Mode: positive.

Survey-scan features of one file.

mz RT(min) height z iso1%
393.204 5.18 2.4e1 - -
774.235 5.18 1.3e1 - -
639.201 5.18 2.6e1 - -
171.995 5.18 1.5e1 - -
799.171 5.20 4.7e1 1 52
336.185 5.20 1.7e1 - -
172.000 5.22 1.7e1 - -
110.017 5.22 1.5e1 - -
159.968 5.22 1.4e1 - -
112.017 5.23 2.6e1 - -
433.116 5.23 2.4e1 - -
191.147 5.23 1.3e1 - -
801.245 5.24 2.5e1 - -
401.160 5.24 2.0e1 - -
778.265 5.24 1.6e1 - -
123.047 5.27 2.0e1 - -
169.977 5.27 1.4e1 - -
112.958 5.28 1.3e1 - -
874.189 5.28 1.0e1 - -
115.966 5.29 1.6e1 - -
1009.253 5.30 1.1e1 - -
1007.254 5.31 4.7e1 - -
186.964 5.31 2.9e1 - -
633.086 5.31 2.4e1 - -
171.992 5.31 1.4e1 - -
522.253 5.32 3.1e1 1 29
546.043 5.32 3.0e1 - -
757.200 5.32 2.5e1 - -
1008.237 5.32 1.9e1 - -
636.051 5.32 1.6e1 - -
741.216 5.33 1.1e1 - -
330.074 5.33 1.1e1 - -
111.981 5.34 2.2e1 - -
158.008 5.34 1.0e1 - -
507.117 5.35 4.9e1 - -
846.227 5.35 2.3e1 - -
133.102 5.36 3.0e1 - -
424.128 5.36 2.6e1 - -
266.064 5.37 1.8e1 - -
141.961 5.38 4.4e1 - -
